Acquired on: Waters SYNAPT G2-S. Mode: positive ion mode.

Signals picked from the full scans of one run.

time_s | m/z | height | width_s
232 | 235.169 | 2.3e2 | 1
232 | 396.537 | 2.2e2 | 1
234 | 115.956 | 2.6e2 | 7
234 | 411.517 | 2.3e2 | 4
235 | 141.957 | 2.4e2 | 3
237 | 171.147 | 3.7e2 | 2
238 | 113.963 | 4.7e2 | 1
238 | 396.539 | 4.5e2 | 1
239 | 171.148 | 2.7e2 | 1
239 | 279.090 | 3.9e2 | 4
240 | 102.012 | 2.2e2 | 2
240 | 113.962 | 4.0e2 | 3
241 | 131.929 | 3.5e2 | 5
241 | 125.985 | 3.4e2 | 1
241 | 411.515 | 2.9e2 | 1
241 | 136.061 | 2.2e2 | 2
241 | 437.470 | 2.2e2 | 2
241 | 72.937 | 2.4e2 | 1
242 | 396.538 | 3.8e2 | 2
242 | 104.008 | 2.6e2 | 1
243 | 97.968 | 4.8e2 | 1
243 | 113.963 | 4.6e2 | 5
243 | 141.957 | 2.9e2 | 1
243 | 410.020 | 2.3e2 | 1
243 | 411.519 | 2.4e2 | 1
244 | 279.090 | 4.8e2 | 1
244 | 214.917 | 2.1e2 | 1
245 | 131.928 | 4.4e2 | 1
246 | 141.957 | 3.2e2 | 1
247 | 137.986 | 3.7e2 | 1
247 | 437.472 | 3.1e2 | 2
248 | 428.034 | 2.7e2 | 1
248 | 125.985 | 3.2e2 | 3
248 | 104.007 | 2.4e2 | 1
248 | 113.963 | 4.6e2 | 3
248 | 102.012 | 2.4e2 | 6
250 | 410.021 | 2.5e2 | 4
250 | 821.033 | 2.2e2 | 3
251 | 115.956 | 2.7e2 | 7
252 | 97.968 | 3.6e2 | 5
253 | 131.929 | 2.8e2 | 3
253 | 396.538 | 2.7e2 | 2
254 | 279.090 | 4.4e2 | 1
258 | 396.537 | 2.5e2 | 2
259 | 821.019 | 2.4e2 | 2
260 | 396.541 | 3.0e2 | 1
261 | 115.957 | 2.5e2 | 1
264 | 126.971 | 2.6e2 | 1
264 | 104.008 | 2.1e2 | 6
265 | 141.957 | 2.8e2 | 3
265 | 214.915 | 2.2e2 | 1
265 | 396.541 | 3.3e2 | 1
265 | 136.060 | 2.6e2 | 2
266 | 137.988 | 2.4e2 | 2
266 | 279.090 | 3.1e2 | 3
266 | 402.010 | 2.2e2 | 2
267 | 171.147 | 2.3e2 | 3
267 | 115.957 | 2.2e2 | 2
267 | 214.915 | 3.1e2 | 3
267 | 133.924 | 2.4e2 | 2
267 | 821.022 | 2.5e2 | 1
267 | 428.031 | 2.9e2 | 2
268 | 445.029 | 2.6e2 | 2
268 | 136.061 | 2.2e2 | 1
268 | 412.011 | 2.2e2 | 1
268 | 125.985 | 2.2e2 | 1
269 | 410.021 | 3.1e2 | 7
269 | 411.520 | 3.0e2 | 2
269 | 437.470 | 2.3e2 | 2
269 | 97.968 | 4.0e2 | 3
270 | 396.541 | 2.6e2 | 3
271 | 214.916 | 2.4e2 | 3
271 | 412.009 | 3.0e2 | 1
271 | 411.520 | 3.2e2 | 2
271 | 125.985 | 3.2e2 | 1
271 | 131.929 | 5.0e2 | 1
271 | 141.957 | 3.0e2 | 3
271 | 136.060 | 2.5e2 | 1
272 | 104.008 | 3.3e2 | 2
273 | 428.034 | 3.2e2 | 1
273 | 412.015 | 2.2e2 | 5
273 | 137.986 | 3.6e2 | 1
273 | 396.538 | 2.5e2 | 1
273 | 141.957 | 2.3e2 | 5
274 | 396.543 | 2.9e2 | 2
274 | 410.023 | 2.1e2 | 3
278 | 115.956 | 2.5e2 | 2
278 | 279.090 | 4.6e2 | 3
279 | 396.538 | 3.0e2 | 1
280 | 411.521 | 2.4e2 | 1
280 | 115.957 | 2.3e2 | 1
282 | 411.517 | 2.6e2 | 1
282 | 115.957 | 2.4e2 | 5
282 | 97.968 | 2.5e2 | 3
282 | 125.985 | 2.8e2 | 1
283 | 102.012 | 2.6e2 | 3
283 | 131.928 | 5.1e2 | 1
284 | 396.541 | 2.3e2 | 3
285 | 97.968 | 3.2e2 | 4
285 | 136.061 | 2.4e2 | 2
286 | 137.986 | 4.3e2 | 2
286 | 141.958 | 3.0e2 | 2
287 | 428.032 | 2.7e2 | 4
287 | 437.973 | 2.2e2 | 1
287 | 171.146 | 2.6e2 | 1
289 | 131.929 | 3.7e2 | 8
289 | 396.537 | 3.0e2 | 3
290 | 137.986 | 5.2e2 | 4
291 | 396.541 | 2.7e2 | 2
293 | 214.916 | 2.7e2 | 2
293 | 437.471 | 2.6e2 | 3
294 | 126.970 | 3.1e2 | 2
295 | 428.032 | 2.6e2 | 1
295 | 410.020 | 2.3e2 | 1
295 | 133.927 | 2.3e2 | 5
295 | 97.968 | 3.0e2 | 2
295 | 396.538 | 3.4e2 | 2
296 | 279.088 | 2.6e2 | 2
296 | 412.016 | 2.6e2 | 1
296 | 821.023 | 2.2e2 | 2
297 | 115.956 | 2.8e2 | 1
297 | 104.008 | 2.7e2 | 1
297 | 437.476 | 2.2e2 | 1
298 | 141.957 | 3.3e2 | 4
298 | 136.061 | 2.9e2 | 1
299 | 412.011 | 2.3e2 | 1
300 | 279.093 | 2.1e2 | 1
300 | 104.008 | 2.2e2 | 4
301 | 437.473 | 4.1e2 | 4
301 | 171.147 | 2.3e2 | 3
304 | 141.957 | 2.3e2 | 1
304 | 396.542 | 2.6e2 | 1
304 | 396.537 | 2.5e2 | 1
304 | 115.957 | 2.6e2 | 2
305 | 131.928 | 3.8e2 | 1
305 | 437.470 | 2.8e2 | 1
305 | 199.179 | 2.3e2 | 1
305 | 141.957 | 2.8e2 | 3
305 | 412.011 | 2.7e2 | 1
305 | 113.963 | 4.5e2 | 2
305 | 428.032 | 2.4e2 | 1
305 | 136.061 | 3.0e2 | 1
306 | 279.090 | 4.0e2 | 1
307 | 437.472 | 2.1e2 | 1
307 | 396.540 | 2.3e2 | 2
307 | 410.017 | 2.1e2 | 1
308 | 411.515 | 2.4e2 | 1
308 | 97.968 | 3.7e2 | 2
309 | 113.963 | 4.9e2 | 2
309 | 126.971 | 2.4e2 | 2
310 | 396.537 | 2.5e2 | 2
310 | 411.518 | 2.8e2 | 2
311 | 102.013 | 2.6e2 | 2
311 | 437.469 | 2.2e2 | 3
312 | 410.018 | 3.1e2 | 1
312 | 411.517 | 2.4e2 | 5
312 | 171.147 | 2.2e2 | 3
312 | 131.930 | 3.2e2 | 1
312 | 437.471 | 2.3e2 | 2
313 | 137.986 | 4.7e2 | 1
316 | 104.008 | 2.5e2 | 5
316 | 115.957 | 2.3e2 | 3
316 | 396.534 | 2.2e2 | 3
316 | 437.470 | 2.9e2 | 1
317 | 411.518 | 3.5e2 | 1
317 | 410.023 | 2.1e2 | 1
317 | 455.559 | 2.5e2 | 1
317 | 428.034 | 2.2e2 | 3
318 | 131.929 | 4.9e2 | 4
319 | 115.956 | 2.4e2 | 1
320 | 428.033 | 2.4e2 | 1
320 | 396.539 | 2.9e2 | 1
321 | 437.470 | 2.4e2 | 1
321 | 113.964 | 4.4e2 | 2
321 | 97.968 | 3.7e2 | 8
322 | 279.090 | 3.6e2 | 3
322 | 214.915 | 2.5e2 | 2
322 | 402.010 | 2.2e2 | 2
322 | 187.126 | 2.2e2 | 1
323 | 113.963 | 4.9e2 | 4
323 | 412.017 | 2.4e2 | 1
324 | 410.022 | 2.9e2 | 1
325 | 411.520 | 2.9e2 | 2
325 | 139.987 | 2.2e2 | 2
325 | 113.963 | 4.2e2 | 1
325 | 412.010 | 2.2e2 | 4
326 | 279.090 | 3.6e2 | 1
326 | 396.539 | 3.7e2 | 3
327 | 125.985 | 2.7e2 | 3
329 | 428.033 | 2.8e2 | 3
329 | 136.061 | 2.3e2 | 3
329 | 171.148 | 2.5e2 | 1
330 | 141.957 | 2.5e2 | 2
331 | 97.968 | 3.4e2 | 3
331 | 437.472 | 2.7e2 | 2
331 | 279.088 | 2.6e2 | 3
332 | 115.958 | 2.6e2 | 1
332 | 104.008 | 2.1e2 | 1
333 | 279.092 | 4.0e2 | 5
333 | 97.969 | 3.2e2 | 1
336 | 141.957 | 2.6e2 | 2
337 | 136.060 | 2.3e2 | 1
338 | 396.540 | 2.9e2 | 4
339 | 411.521 | 2.6e2 | 5
339 | 115.957 | 3.0e2 | 1
343 | 437.470 | 2.4e2 | 1
343 | 97.968 | 3.3e2 | 4
344 | 98.961 | 2.5e2 | 2
344 | 428.033 | 2.5e2 | 2
344 | 104.008 | 2.3e2 | 1
344 | 113.964 | 3.5e2 | 4
344 | 131.929 | 3.6e2 | 4
345 | 410.023 | 2.3e2 | 2
345 | 171.148 | 2.6e2 | 2
346 | 102.012 | 2.1e2 | 1
346 | 133.926 | 2.2e2 | 2
346 | 141.958 | 2.8e2 | 5
346 | 437.474 | 3.3e2 | 1
347 | 279.090 | 4.1e2 | 1
347 | 396.540 | 4.2e2 | 1
349 | 412.014 | 2.1e2 | 1
349 | 445.574 | 2.3e2 | 3
349 | 131.930 | 3.1e2 | 2
350 | 279.094 | 2.2e2 | 1
351 | 171.148 | 2.2e2 | 1
351 | 125.986 | 2.8e2 | 3
351 | 115.957 | 3.6e2 | 2
351 | 126.971 | 2.3e2 | 1
352 | 411.516 | 4.0e2 | 2
352 | 97.968 | 4.3e2 | 6
352 | 131.929 | 4.0e2 | 2
353 | 104.008 | 2.9e2 | 5
353 | 341.090 | 2.4e2 | 2
355 | 410.021 | 3.1e2 | 4
356 | 194.116 | 2.4e2 | 1
356 | 428.032 | 2.9e2 | 2
356 | 131.928 | 3.6e2 | 2
357 | 126.971 | 2.8e2 | 2
357 | 411.522 | 2.4e2 | 1
357 | 396.542 | 2.9e2 | 1
357 | 455.556 | 2.2e2 | 1
358 | 141.957 | 2.4e2 | 3
358 | 136.060 | 2.7e2 | 1
358 | 104.008 | 2.2e2 | 1
358 | 125.986 | 3.0e2 | 2
358 | 194.115 | 2.3e2 | 1
359 | 396.537 | 4.7e2 | 2
359 | 115.957 | 3.1e2 | 1
359 | 72.937 | 2.1e2 | 2
360 | 412.013 | 2.6e2 | 1
360 | 410.024 | 3.2e2 | 3
361 | 428.028 | 2.2e2 | 2
361 | 437.470 | 4.0e2 | 2
361 | 821.030 | 2.6e2 | 2
361 | 445.028 | 2.4e2 | 3
362 | 411.516 | 3.0e2 | 5
362 | 125.985 | 2.9e2 | 2
363 | 115.957 | 2.3e2 | 2
363 | 137.986 | 4.7e2 | 3
363 | 428.032 | 2.7e2 | 2
364 | 131.928 | 4.5e2 | 1
364 | 437.469 | 3.7e2 | 1
364 | 171.147 | 2.4e2 | 5
364 | 412.017 | 2.4e2 | 4
364 | 125.985 | 2.5e2 | 7
365 | 161.094 | 2.1e2 | 2
365 | 437.473 | 2.8e2 | 4
366 | 412.014 | 2.3e2 | 4
369 | 102.012 | 2.5e2 | 1
369 | 133.928 | 2.2e2 | 2
369 | 131.928 | 2.5e2 | 5
371 | 411.517 | 2.9e2 | 1
372 | 136.060 | 2.2e2 | 2
372 | 141.958 | 3.3e2 | 2
373 | 396.538 | 3.3e2 | 1
373 | 437.468 | 2.7e2 | 1
373 | 410.021 | 2.3e2 | 1
373 | 126.970 | 2.2e2 | 1
373 | 279.090 | 4.7e2 | 3
374 | 125.985 | 2.6e2 | 1
374 | 214.915 | 2.6e2 | 2
374 | 821.025 | 2.1e2 | 1
375 | 115.956 | 2.9e2 | 3
375 | 437.468 | 2.4e2 | 3
376 | 97.968 | 3.8e2 | 4
376 | 821.022 | 2.1e2 | 6
377 | 126.970 | 2.2e2 | 1
377 | 102.013 | 2.7e2 | 1
377 | 136.061 | 3.5e2 | 1
377 | 131.929 | 3.3e2 | 5
377 | 410.018 | 2.4e2 | 1
377 | 214.917 | 2.3e2 | 1
378 | 137.986 | 4.0e2 | 4
378 | 412.017 | 2.2e2 | 1
381 | 113.963 | 4.6e2 | 4
381 | 411.518 | 2.2e2 | 3
383 | 113.961 | 2.6e2 | 1
383 | 411.513 | 2.2e2 | 1
383 | 133.928 | 2.3e2 | 1
383 | 141.957 | 3.0e2 | 1
384 | 396.539 | 2.7e2 | 3
384 | 411.515 | 2.1e2 | 1
386 | 141.957 | 2.9e2 | 1
386 | 410.019 | 2.2e2 | 2
386 | 437.471 | 2.7e2 | 4
387 | 113.962 | 4.8e2 | 1
388 | 279.091 | 4.1e2 | 3
388 | 171.148 | 2.4e2 | 3
389 | 821.016 | 2.7e2 | 1
389 | 113.962 | 4.0e2 | 1
389 | 104.008 | 2.9e2 | 2
389 | 410.020 | 2.3e2 | 1
389 | 102.013 | 2.4e2 | 1
389 | 214.914 | 2.3e2 | 1
389 | 396.539 | 3.0e2 | 1
390 | 437.470 | 2.3e2 | 2
390 | 113.963 | 4.5e2 | 5
390 | 136.060 | 2.9e2 | 1
390 | 428.032 | 2.4e2 | 1
394 | 97.968 | 3.7e2 | 2
394 | 115.956 | 2.1e2 | 4
395 | 131.929 | 2.9e2 | 1
395 | 171.148 | 2.2e2 | 1
396 | 279.091 | 4.4e2 | 4
396 | 113.963 | 2.6e2 | 2
396 | 821.021 | 2.5e2 | 1
398 | 410.021 | 2.7e2 | 1
399 | 411.516 | 3.2e2 | 1
399 | 410.024 | 2.5e2 | 2
399 | 437.473 | 2.9e2 | 2
399 | 115.956 | 2.5e2 | 2
400 | 125.985 | 2.2e2 | 2
401 | 104.008 | 2.1e2 | 1
401 | 396.540 | 3.3e2 | 1
401 | 133.926 | 2.4e2 | 1
402 | 137.986 | 4.6e2 | 2
402 | 131.928 | 2.7e2 | 3
402 | 98.961 | 2.5e2 | 1
402 | 279.090 | 4.4e2 | 2
403 | 126.971 | 2.6e2 | 1
405 | 411.516 | 3.2e2 | 3
405 | 171.147 | 2.9e2 | 3
405 | 428.032 | 2.7e2 | 4
407 | 113.963 | 4.5e2 | 4
408 | 115.956 | 2.2e2 | 5
408 | 396.539 | 2.8e2 | 5
409 | 137.986 | 3.6e2 | 5
409 | 279.087 | 2.6e2 | 1
409 | 437.472 | 2.6e2 | 1
410 | 125.985 | 2.9e2 | 2
410 | 141.958 | 2.2e2 | 1
411 | 115.958 | 2.4e2 | 1
411 | 428.031 | 2.5e2 | 1
412 | 279.093 | 2.8e2 | 1
413 | 437.471 | 4.3e2 | 1
413 | 411.518 | 3.4e2 | 1
413 | 125.986 | 3.3e2 | 1
413 | 214.915 | 2.4e2 | 1
414 | 137.987 | 3.9e2 | 1
415 | 171.148 | 2.3e2 | 2
415 | 412.012 | 2.2e2 | 2
415 | 104.009 | 2.5e2 | 2
415 | 102.012 | 2.1e2 | 2
417 | 396.539 | 2.9e2 | 2
417 | 437.467 | 2.3e2 | 2
422 | 194.115 | 2.9e2 | 2
422 | 171.148 | 2.4e2 | 1
422 | 410.022 | 2.4e2 | 3
423 | 115.956 | 2.6e2 | 2
423 | 396.541 | 2.5e2 | 1
423 | 437.971 | 2.1e2 | 1
424 | 131.929 | 3.5e2 | 5
424 | 437.472 | 3.4e2 | 2
425 | 97.968 | 3.7e2 | 1
426 | 412.014 | 2.2e2 | 1
426 | 341.091 | 2.1e2 | 1
426 | 411.519 | 3.6e2 | 2
426 | 821.025 | 2.3e2 | 3
426 | 104.008 | 2.2e2 | 1
426 | 410.020 | 2.5e2 | 1
427 | 279.090 | 3.8e2 | 2
427 | 402.011 | 2.4e2 | 1
427 | 428.034 | 2.2e2 | 3
428 | 411.515 | 3.2e2 | 2
428 | 437.472 | 2.9e2 | 2
429 | 104.008 | 2.6e2 | 1
429 | 445.574 | 2.3e2 | 1
430 | 194.116 | 2.4e2 | 1
430 | 437.469 | 3.6e2 | 4
430 | 411.520 | 2.8e2 | 2
434 | 98.961 | 2.9e2 | 1
434 | 394.002 | 2.5e2 | 3
434 | 125.985 | 2.9e2 | 1
434 | 104.008 | 2.4e2 | 6
435 | 115.956 | 2.4e2 | 1
435 | 412.012 | 2.4e2 | 1
435 | 131.929 | 4.2e2 | 1
435 | 97.968 | 3.4e2 | 2
436 | 396.538 | 4.5e2 | 1
436 | 410.018 | 2.8e2 | 1
